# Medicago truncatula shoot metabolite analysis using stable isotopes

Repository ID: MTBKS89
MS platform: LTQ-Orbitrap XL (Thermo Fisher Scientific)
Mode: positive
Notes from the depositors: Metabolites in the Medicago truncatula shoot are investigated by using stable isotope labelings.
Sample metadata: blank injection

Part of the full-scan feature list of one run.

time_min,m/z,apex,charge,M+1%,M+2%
48.57,767.485,9.3e3,-,-,-
48.60,502.375,3.1e4,-,-,-
48.60,399.255,1.8e4,-,-,-
48.60,608.394,1.5e4,-,-,-
48.60,337.274,1.4e4,-,-,-
48.60,295.227,1.2e4,-,-,-
48.60,801.262,1.2e4,-,-,-
48.60,556.370,1.2e4,-,-,-
48.60,1023.783,1.1e4,-,-,-
48.63,782.550,3.5e4,-,-,-
48.63,805.692,2.4e4,-,-,-
48.63,141.091,1.3e4,-,-,-
48.63,592.370,1.3e4,-,-,-
48.63,583.274,1.2e4,-,-,-
48.63,390.213,1.1e4,-,-,-
48.63,351.178,9.8e3,-,-,-
48.63,313.238,9.6e3,-,-,-
48.66,458.349,2.3e4,-,-,-
48.66,369.126,1.4e4,-,-,-
48.66,757.464,1.3e4,-,-,-
48.66,713.493,1.1e4,-,-,-
48.66,743.486,1.1e4,-,-,-
48.66,498.328,1.0e4,-,-,-
48.66,584.329,1.0e4,-,-,-
48.66,1431.046,1.0e4,-,-,-
48.66,427.214,1.0e4,-,-,-
48.69,371.184,2.0e4,-,-,-
48.69,434.276,1.2e4,-,-,-
48.72,758.608,2.3e4,-,-,-
48.72,200.313,2.0e4,-,-,-
48.72,414.322,1.6e4,-,-,-
48.72,419.278,1.2e4,-,-,-
48.72,587.269,1.1e4,-,-,-
48.72,643.588,1.1e4,-,-,-
48.76,758.634,2.8e4,-,-,-
48.76,437.215,1.5e4,-,-,-
48.76,501.232,1.3e4,-,-,-
48.76,417.210,1.3e4,-,-,-
48.76,157.086,1.2e4,-,-,-
48.79,299.259,2.6e4,-,-,-
48.79,647.326,1.4e4,-,-,-
48.79,541.299,1.1e4,-,-,-
48.79,146.981,1.1e4,-,-,-
48.82,413.267,3.3e4,-,-,-
48.82,878.606,1.8e4,-,-,-
48.85,782.595,3.0e4,-,-,-
48.85,764.545,1.9e4,-,-,-
48.85,144.077,1.5e4,-,-,-
48.85,645.311,1.4e4,-,-,-
48.85,378.249,1.3e4,-,-,-
48.85,788.535,1.1e4,-,-,-
48.88,656.532,1.9e4,-,-,-
48.88,485.237,1.8e4,-,-,-
48.88,603.367,1.5e4,-,-,-
48.88,741.548,1.1e4,-,-,-
48.88,553.263,1.1e4,-,-,-
48.88,323.147,1.1e4,-,-,-
48.88,730.541,1.1e4,-,-,-
48.88,141.091,1.1e4,-,-,-
48.92,421.259,2.2e4,-,-,-
48.92,613.320,1.1e4,-,-,-
48.92,346.286,1.1e4,-,-,-
48.92,606.349,1.1e4,-,-,-
48.95,200.316,2.2e4,-,-,-
48.95,601.517,1.9e4,-,-,-
48.95,188.632,1.6e4,-,-,-
48.95,782.536,1.5e4,-,-,-
48.95,889.531,1.4e4,-,-,-
48.95,575.305,1.3e4,-,-,-
48.95,767.484,1.3e4,-,-,-
48.95,732.556,1.2e4,-,-,-
48.95,327.142,1.1e4,-,-,-
48.95,627.299,1.0e4,-,-,-
48.98,834.580,2.9e4,-,-,-
48.98,404.229,1.1e4,-,-,-
49.01,261.149,1.4e4,-,-,-
49.01,559.273,1.2e4,-,-,-
49.01,810.647,1.1e4,-,-,-
49.01,580.334,9.6e3,-,-,-
49.04,612.506,2.2e4,-,-,-
49.04,601.512,1.4e4,-,-,-
49.04,576.934,1.1e4,-,-,-
49.14,639.557,2.5e4,-,-,-
49.14,395.168,1.3e4,-,-,-
49.14,808.640,1.2e4,-,-,-
49.17,364.197,1.5e4,-,-,-
49.17,771.649,1.3e4,-,-,-
49.17,584.329,1.1e4,-,-,-
49.17,235.181,1.1e4,-,-,-
49.20,580.370,1.3e4,-,-,-
49.20,498.328,1.2e4,-,-,-
49.20,712.544,1.2e4,-,-,-
49.20,587.268,1.1e4,-,-,-
49.24,568.479,2.2e4,-,-,-
49.24,945.447,1.6e4,-,-,-
49.24,426.234,1.4e4,-,-,-
49.24,559.273,1.2e4,-,-,-
49.24,1457.051,1.0e4,-,-,-
49.27,588.366,1.5e4,-,-,-
49.27,619.397,1.4e4,-,-,-
49.27,417.210,1.3e4,-,-,-
49.27,541.299,1.3e4,-,-,-
49.27,670.535,1.3e4,-,-,-
49.27,805.630,1.2e4,-,-,-
49.27,801.264,1.1e4,-,-,-
49.30,339.290,2.8e4,-,-,-
49.30,574.367,2.6e4,-,-,-
49.30,146.981,1.7e4,-,-,-
49.30,758.608,1.6e4,-,-,-
49.30,534.328,1.2e4,-,-,-
49.30,226.159,1.2e4,-,-,-
49.33,361.272,1.7e4,-,-,-
49.33,478.302,1.4e4,-,-,-
49.33,462.271,1.3e4,-,-,-
49.33,758.619,1.2e4,-,-,-
49.33,357.246,1.1e4,-,-,-
49.37,642.631,3.4e4,-,-,-
49.37,580.334,1.3e4,-,-,-
49.43,632.420,2.3e4,-,-,-
49.43,960.461,2.2e4,-,-,-
49.43,610.578,1.7e4,-,-,-
49.43,570.459,1.4e4,-,-,-
49.43,484.276,1.2e4,-,-,-
49.43,624.360,1.0e4,-,-,-
49.43,645.311,1.0e4,-,-,-
49.46,758.547,3.0e4,-,-,-
49.46,545.351,1.6e4,-,-,-
49.46,524.453,1.5e4,-,-,-
49.46,614.485,1.3e4,-,-,-
49.46,553.263,1.1e4,-,-,-
49.50,172.116,2.9e4,-,-,-
49.50,980.429,1.9e4,-,-,-
49.50,423.200,1.6e4,-,-,-
49.50,755.626,1.2e4,-,-,-
49.53,305.172,1.3e4,-,-,-
49.53,274.159,1.1e4,-,-,-
49.56,866.533,1.2e4,-,-,-
49.56,761.646,1.2e4,-,-,-
49.56,928.267,1.1e4,-,-,-
49.56,188.603,1.1e4,-,-,-
49.56,571.310,1.1e4,-,-,-
49.56,643.331,1.0e4,-,-,-
49.60,228.232,2.9e4,-,-,-
49.60,776.574,2.6e4,-,-,-
49.60,560.387,1.6e4,-,-,-
49.60,782.645,1.5e4,-,-,-
49.60,1024.787,1.2e4,-,-,-
49.60,188.650,1.1e4,-,-,-
49.60,741.548,9.8e3,-,-,-
49.63,528.302,1.5e4,-,-,-
49.63,563.268,1.3e4,-,-,-
49.66,488.302,2.5e4,-,-,-
49.66,741.526,1.3e4,-,-,-
49.66,762.530,1.3e4,-,-,-
49.69,732.547,2.9e4,-,-,-
49.69,480.427,1.6e4,-,-,-
49.69,427.213,1.5e4,-,-,-
49.69,722.497,1.3e4,-,-,-
49.69,759.542,1.2e4,-,-,-
49.69,782.536,1.1e4,-,-,-
49.69,395.168,1.1e4,-,-,-
49.73,421.259,2.1e4,-,-,-
49.73,779.615,1.4e4,-,-,-
49.73,771.649,1.3e4,-,-,-
49.73,810.602,1.1e4,-,-,-
49.73,806.571,1.0e4,-,-,-
49.76,786.587,1.7e4,-,-,-
49.76,408.260,1.3e4,-,-,-
49.76,157.086,1.1e4,-,-,-
49.79,643.634,1.7e4,-,-,-
49.79,1470.064,1.4e4,-,-,-
49.79,606.386,1.2e4,-,-,-
49.83,359.126,3.1e4,-,-,-
49.83,200.317,2.0e4,-,-,-
49.83,141.091,1.2e4,-,-,-
49.83,569.479,1.2e4,-,-,-
49.86,480.158,2.9e4,-,-,-
49.86,297.083,2.4e4,-,-,-
49.86,223.064,2.2e4,-,-,-
49.86,318.192,1.5e4,-,-,-
49.86,865.363,1.4e4,-,-,-
49.86,557.258,1.4e4,-,-,-
49.86,809.644,1.3e4,-,-,-
49.89,688.522,3.6e4,-,-,-
49.89,371.102,3.1e4,-,-,-
49.89,566.354,1.5e4,-,-,-
49.89,759.605,1.4e4,-,-,-
49.89,601.514,1.3e4,-,-,-
49.93,782.603,1.3e4,-,-,-
49.93,113.060,1.2e4,-,-,-
49.96,1094.857,3.3e4,-,-,-
49.96,758.547,3.0e4,-,-,-
49.96,1456.049,1.9e4,-,-,-
49.96,762.529,1.7e4,-,-,-
49.96,569.294,1.5e4,-,-,-
49.96,443.189,1.3e4,-,-,-
49.96,495.257,1.3e4,-,-,-
49.96,637.542,1.1e4,-,-,-
49.96,743.486,1.1e4,-,-,-
49.96,592.370,1.1e4,-,-,-
